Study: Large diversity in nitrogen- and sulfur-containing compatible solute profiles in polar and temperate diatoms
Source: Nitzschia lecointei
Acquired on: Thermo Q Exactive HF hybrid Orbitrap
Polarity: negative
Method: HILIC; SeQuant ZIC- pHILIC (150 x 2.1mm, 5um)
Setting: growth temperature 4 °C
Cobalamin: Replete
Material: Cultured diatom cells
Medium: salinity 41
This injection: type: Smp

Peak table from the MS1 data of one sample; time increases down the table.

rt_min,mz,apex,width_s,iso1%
7.16,60.869,6.4e5,7,-
7.16,60.957,3.4e5,67,-
7.16,84.008,1.6e5,40,-
7.16,206.163,1.4e5,15,-
7.19,65.997,2.2e5,6,-
7.19,101.023,1.5e5,12,-
7.20,61.017,2.3e5,22,-
7.22,307.678,2.0e5,21,-
7.25,60.979,3.1e5,28,-
7.26,61.027,2.7e5,11,-
7.26,459.866,2.5e5,24,-
7.26,64.000,1.5e5,8,-
7.26,155.009,1.2e5,10,-
7.28,60.957,3.0e5,30,-
7.28,144.056,1.3e5,11,-
7.30,169.849,3.6e5,61,-
7.30,61.004,2.6e5,21,-
7.30,182.840,1.2e5,7,-
7.30,121.040,1.2e5,7,-
7.31,171.847,1.4e5,13,-
7.31,99.019,1.1e5,9,-
7.33,102.055,1.5e5,9,-
7.34,61.115,6.7e5,7,-
7.34,60.869,6.6e5,7,-
7.36,207.899,3.2e5,25,-
7.36,91.021,1.4e5,16,-
7.36,96.984,1.3e5,8,-
7.36,115.003,9.4e4,7,-
7.37,203.903,2.9e5,24,-
7.37,112.998,8.9e4,7,-
7.39,61.017,3.7e5,7,-
7.39,60.967,2.2e5,6,-
7.39,115.039,1.4e5,9,-
7.42,330.885,2.7e5,17,-
7.42,392.820,2.3e5,37,-
7.42,178.847,1.5e5,6,-
7.42,87.044,1.4e5,19,-
7.44,332.883,3.0e5,23,-
7.44,164.035,1.1e5,12,-
7.45,179.844,3.8e5,37,-
7.47,227.547,2.5e5,25,-
7.47,226.054,1.8e5,81,-
7.47,165.019,1.0e5,15,-
7.48,114.935,5.0e5,19,-
7.48,221.896,4.9e5,24,-
7.48,181.842,4.8e5,38,-
7.48,471.864,2.6e5,11,-
7.48,233.932,2.0e5,27,-
7.48,227.202,1.7e5,5,-
7.48,231.934,1.3e5,6,-
7.50,457.868,4.3e5,24,-
7.50,60.947,3.9e5,42,-
7.50,348.878,2.6e5,10,-
7.50,219.898,2.2e5,16,-
7.50,346.880,2.1e5,24,-
7.50,223.894,2.0e5,28,-
7.50,390.822,1.7e5,36,-
7.51,158.844,7.0e5,23,-
7.51,252.884,7.0e5,17,-
7.51,205.901,6.6e5,24,-
7.51,162.840,6.3e5,20,-
7.51,473.862,3.0e5,24,-
7.51,302.683,2.6e5,20,-
7.51,175.062,1.7e5,13,-
7.51,358.874,1.3e5,5,-
7.53,60.869,6.9e5,5,-
7.53,455.870,2.6e5,28,-
7.53,364.649,1.6e5,15,-
7.53,366.648,1.2e5,14,-
7.54,82.040,6.7e5,5,-
7.54,120.056,6.2e5,5,-
7.54,92.024,5.8e5,6,-
7.54,82.029,5.5e5,6,-
7.54,130.040,4.9e5,9,-
7.54,131.035,4.6e5,8,-
7.54,157.051,3.4e5,14,-
7.54,186.078,3.4e5,11,-
7.54,110.035,3.0e5,14,-
7.54,218.896,2.7e5,13,-
7.54,114.019,1.5e5,20,-
7.54,470.863,1.2e5,5,-
7.54,117.018,8.7e4,9,-
7.56,356.876,1.6e5,9,-
7.56,300.684,1.0e5,15,-
7.57,157.015,4.2e5,117,-
7.57,224.763,2.8e5,39,-
7.57,194.906,2.7e5,13,-
7.57,368.648,2.1e5,16,-
7.57,475.860,2.0e5,23,-
7.57,101.060,1.3e5,22,-
7.59,61.004,3.1e5,20,-
7.59,216.898,1.4e5,10,-
7.59,255.882,1.0e5,6,-
7.60,61.027,3.0e5,46,-
7.60,306.678,2.3e5,42,-
7.60,367.648,1.2e5,10,-
7.63,220.767,2.0e5,34,-
7.65,68.013,2.5e5,7,-
7.65,73.028,1.4e5,4,-
7.66,196.028,6.4e5,22,-
7.66,279.920,4.0e5,13,-
7.66,114.935,3.9e5,6,-
7.66,222.765,3.6e5,20,-
7.66,176.849,2.2e5,31,-
7.66,182.840,1.6e5,16,-
7.66,311.169,1.5e5,55,-
7.68,275.924,4.2e5,11,-
7.68,304.681,2.8e5,26,-
7.68,91.021,9.3e4,4,-
7.69,112.998,9.6e4,7,-
7.71,299.686,4.3e5,43,-
7.72,325.185,1.4e5,20,-
7.74,146.045,1.1e5,13,-
7.76,60.967,2.8e5,12,-
7.76,213.074,2.0e5,8,-
7.76,71.013,1.8e5,15,-
7.78,117.074,2.4e5,6,-
7.78,100.985,2.0e5,23,-
7.78,89.023,1.2e5,8,-
7.79,65.013,4.4e5,6,-
7.79,133.051,2.7e5,7,-
7.79,124.051,2.6e5,5,-
7.79,60.979,2.5e5,53,-
7.79,99.019,1.8e5,5,-
7.79,61.010,1.4e5,15,-
7.79,80.011,1.1e5,8,-
7.79,96.984,1.1e5,6,-
7.81,145.051,6.4e5,4,-
7.81,105.045,4.8e5,4,-
7.81,130.040,3.7e5,6,-
7.81,61.017,2.6e5,38,-
7.81,61.005,2.2e5,7,-
7.81,114.019,2.0e5,41,-
7.82,114.935,4.5e5,15,-
7.82,325.185,1.4e5,8,-
7.84,184.007,1.7e5,37,-
7.84,115.075,1.4e5,27,-
7.84,171.138,1.4e5,11,-
7.85,102.055,3.1e5,18,-
7.87,60.947,3.6e5,4,-
7.87,167.851,2.9e5,25,-
7.88,131.083,2.7e5,18,-
7.88,115.039,1.1e5,7,-
7.88,239.140,9.4e4,7,-
7.90,88.039,2.1e5,17,-
7.93,61.002,5.7e5,3,-
7.93,146.071,2.1e5,14,-
7.94,101.060,1.2e5,20,-
7.97,111.055,3.5e5,21,-
7.97,214.081,2.5e5,38,-
7.97,177.078,1.8e5,8,-
7.97,60.975,1.5e5,15,-
7.98,81.045,4.0e5,7,-
7.98,227.541,2.4e5,50,-
8.00,60.957,2.9e5,24,-
8.01,131.035,5.0e5,5,-
8.01,118.040,4.7e5,5,-
8.01,133.051,4.1e5,9,-
8.01,90.009,2.2e5,6,-
8.01,173.046,1.2e5,9,-
8.03,171.067,4.6e5,4,-
8.03,272.081,2.5e5,11,-
8.03,151.062,2.4e5,25,-
8.03,87.044,1.5e5,47,-
8.03,137.035,1.2e5,7,-
8.03,155.038,1.0e5,4,-
8.04,299.685,2.5e5,15,-
8.04,354.006,1.2e5,10,-
8.06,305.680,6.2e5,15,-
8.06,60.869,6.0e5,13,-
8.06,337.907,4.8e5,32,-
8.06,176.983,3.5e5,13,-
8.06,61.010,1.7e5,7,-
8.06,199.170,1.4e5,22,-
8.06,155.500,1.2e5,5,-
8.06,141.001,1.2e5,48,-
8.06,154.966,1.1e5,10,-
8.07,114.935,4.1e5,13,-
8.07,339.905,1.9e5,35,-
8.07,439.055,1.3e5,33,-
8.09,96.008,1.6e5,35,-
8.10,90.970,2.8e5,81,-
8.10,306.678,1.6e5,12,-
8.10,302.683,1.5e5,16,-
8.12,171.139,1.3e5,18,-
8.12,87.008,1.0e5,17,-
8.13,123.055,3.8e5,20,-
8.13,173.083,2.1e5,6,-
8.13,179.844,2.0e5,14,-
8.13,133.040,1.6e5,6,-
8.13,200.094,1.6e5,4,-
8.13,181.842,1.6e5,17,-
8.13,307.678,1.4e5,9,-
8.13,111.019,1.1e5,20,-
8.15,120.056,6.5e5,6,-
8.15,105.045,6.3e5,5,-
8.15,171.067,6.1e5,5,-
8.15,130.040,5.8e5,5,-
8.15,157.051,5.5e5,7,-
8.15,92.024,5.3e5,8,-
8.15,131.035,5.3e5,5,-
8.15,121.051,5.2e5,6,-
8.15,118.040,5.1e5,5,-
8.15,82.040,4.9e5,10,-
8.15,136.051,4.4e5,7,-
8.15,133.051,4.2e5,7,-
8.15,159.067,3.4e5,5,-
8.15,144.056,3.1e5,6,-
8.15,147.067,3.0e5,6,-
8.15,122.035,2.8e5,5,-
8.15,189.078,2.6e5,11,-
8.15,175.062,2.6e5,6,-
8.15,90.009,2.4e5,6,-
8.15,304.681,2.4e5,9,-
8.15,138.066,2.2e5,20,-
8.15,187.062,2.1e5,5,-
8.15,177.078,2.1e5,4,-
8.15,108.056,2.1e5,4,-
8.15,210.078,1.9e5,4,-
8.15,146.035,1.8e5,5,-
8.15,89.013,1.8e5,5,-
8.15,121.040,1.7e5,4,-
8.15,149.046,1.6e5,6,-
8.15,134.071,1.6e5,6,-
8.15,125.035,1.5e5,6,-
8.15,74.024,1.2e5,6,-
8.15,119.024,1.2e5,6,-
8.16,116.024,1.6e5,4,-
8.16,190.073,1.6e5,5,-
8.18,116.928,6.8e5,16,-
8.18,514.129,1.3e5,9,-
8.19,73.028,1.3e5,11,-
8.19,100.985,1.2e5,9,-
8.21,123.901,2.4e5,18,-
8.21,254.927,2.1e5,21,-
8.21,61.010,1.7e5,18,-
8.21,261.730,1.7e5,6,-
8.21,346.872,1.4e5,10,-
8.22,257.734,3.1e5,10,-
8.24,259.732,3.3e5,10,-
8.24,211.786,1.3e5,10,-
8.27,213.784,3.1e5,11,-
8.27,112.998,1.2e5,12,-
8.29,215.781,2.9e5,6,-
8.29,72.008,1.5e5,10,-
8.30,178.815,2.7e5,13,-
8.30,160.061,1.2e5,7,-
8.32,131.035,7.0e5,12,-
8.32,92.024,7.0e5,5,-
8.32,121.051,6.4e5,6,-
8.32,118.040,6.1e5,5,-
8.32,136.051,6.1e5,5,-
8.32,134.035,6.1e5,5,-
8.32,159.067,5.7e5,5,-
8.32,163.062,5.4e5,7,-
8.32,148.051,5.3e5,5,-
8.32,133.051,5.1e5,7,-
8.32,150.067,4.9e5,5,-
8.32,186.078,4.6e5,5,-
8.32,147.067,4.1e5,5,-
8.32,175.062,3.7e5,5,-
8.32,198.078,3.7e5,6,-
8.32,68.013,3.6e5,6,-
8.32,124.051,3.4e5,7,-
8.32,65.997,3.4e5,6,-
8.32,146.072,2.8e5,7,-
8.32,95.024,2.7e5,5,-
8.32,162.067,2.6e5,6,-
8.32,107.024,2.5e5,12,-
8.32,99.019,2.4e5,10,-
8.32,108.019,2.3e5,11,-
8.32,177.078,2.2e5,11,-
8.32,96.056,2.1e5,14,-
8.32,149.046,1.9e5,5,-
8.32,173.083,1.8e5,5,-
8.32,121.040,1.8e5,11,-
8.32,202.073,1.8e5,10,-
8.32,138.066,1.8e5,11,-
8.32,97.040,1.7e5,5,-
8.32,184.062,1.3e5,5,-
8.32,173.046,1.3e5,6,-
8.32,74.024,1.3e5,11,-
8.32,101.060,1.1e5,7,-
8.32,206.163,8.9e4,5,-
8.33,328.968,2.0e5,14,-
8.33,252.885,1.5e5,19,-
8.33,72.992,8.3e4,6,-
8.35,125.035,1.6e5,11,-
8.36,182.824,9.4e4,9,-
8.38,114.935,3.2e5,53,-
8.38,60.957,2.4e5,17,-
8.38,180.812,1.4e5,14,-
8.38,507.044,1.4e5,12,-
8.38,176.817,1.2e5,7,-
8.41,92.049,1.5e5,39,-
8.41,214.080,1.3e5,18,-
8.41,148.952,1.2e5,38,-
8.41,509.042,1.0e5,18,-
8.42,61.005,3.0e5,18,-
8.42,60.979,2.5e5,19,-
8.42,215.129,1.1e5,9,-
8.42,152.995,9.5e4,6,-
8.44,186.078,2.9e5,5,-
8.44,137.891,2.8e5,19,-
8.44,583.127,2.4e5,22,-
8.44,164.035,2.4e5,22,-
8.44,73.028,1.8e5,17,-
8.44,146.045,1.3e5,8,-
8.44,115.039,1.0e5,9,-
8.46,88.987,2.3e5,31,-
8.46,369.065,1.7e5,20,-
8.46,96.008,1.2e5,6,-
8.46,143.107,1.1e5,15,-
8.47,61.027,2.4e5,12,-
8.47,151.025,1.9e5,13,-
8.47,227.544,1.7e5,9,-
8.47,187.097,1.6e5,13,-
8.47,173.828,1.3e5,11,-
8.47,307.036,9.3e4,8,-
8.49,171.831,3.6e5,26,-
8.49,258.908,3.1e5,21,-
8.49,256.910,2.8e5,24,-
8.49,165.019,2.6e5,21,-
8.49,172.830,1.5e5,21,-
8.50,167.836,5.7e5,26,-
8.50,94.924,3.1e5,10,-
8.50,96.976,2.1e5,8,-
8.50,171.012,1.5e5,62,-
8.50,188.093,1.2e5,24,-
8.52,60.869,5.7e5,12,-
8.52,132.899,3.2e5,39,-
8.52,194.906,1.9e5,23,-
8.52,154.505,1.2e5,24,-
8.54,170.833,2.0e5,25,-
8.54,256.060,1.5e5,15,-
8.55,96.984,9.1e4,8,-
8.57,61.004,1.9e5,30,-
8.58,258.976,1.9e5,23,-
8.60,334.989,1.6e5,24,-
8.60,333.997,1.6e5,33,-
8.60,146.072,1.1e5,21,-
8.61,256.094,3.7e5,25,-
8.61,312.909,8.9e4,10,-
8.63,148.051,3.1e5,10,-
8.63,198.078,1.6e5,14,-
8.63,189.078,1.5e5,32,-
8.63,87.044,1.1e5,30,-
8.63,210.059,7.8e4,8,-
8.64,330.920,1.7e5,18,-
8.66,136.051,2.4e5,9,-
8.66,178.858,1.3e5,6,-
8.66,172.062,1.0e5,7,-
8.66,311.169,1.0e5,12,-
8.67,92.024,5.6e5,5,-
8.67,68.013,2.9e5,37,-
8.67,82.040,2.7e5,7,-
8.67,65.997,2.2e5,7,-
8.67,95.024,1.6e5,61,-
8.67,99.019,1.5e5,15,-
8.67,227.544,1.5e5,17,-
8.67,125.035,1.4e5,13,-
8.67,161.082,8.0e4,10,-
8.69,214.957,2.9e5,46,-
8.71,510.985,1.1e5,12,-
8.71,72.992,9.8e4,16,-
8.71,390.953,7.7e4,10,-
8.72,61.036,1.9e5,13,-
8.72,92.049,1.0e5,32,-
8.74,60.983,5.4e5,4,-
8.74,60.869,5.0e5,16,-
8.75,137.940,2.6e5,126,-
8.75,214.081,1.6e5,9,-
8.75,226.054,1.2e5,39,-
8.77,131.035,4.8e5,6,-
8.77,61.027,1.9e5,13,-
8.77,91.021,1.1e5,22,-
8.77,173.083,1.1e5,21,-
8.79,101.023,9.9e4,21,-
8.79,101.060,9.1e4,34,-
8.80,115.075,1.4e5,17,-
8.80,128.900,1.1e5,10,-
8.83,264.903,1.3e5,22,-
8.83,138.019,1.1e5,31,-
8.83,187.062,1.1e5,10,-
8.83,266.899,8.7e4,8,-
8.85,60.973,9.9e4,13,-
8.85,188.093,9.7e4,8,-
8.86,246.057,2.9e5,88,-
8.86,146.045,1.8e5,17,-
8.86,61.004,1.8e5,25,-
8.86,60.967,1.4e5,17,-
8.86,148.952,9.6e4,12,-
8.88,176.858,8.2e4,25,-
8.88,74.024,7.6e4,6,-
8.88,146.035,6.2e4,10,-
8.89,346.872,9.8e4,9,-
8.89,95.983,6.8e4,9,-
8.91,256.060,7.8e4,8,-
8.91,114.901,5.6e4,10,-
8.92,60.983,6.4e5,12,-
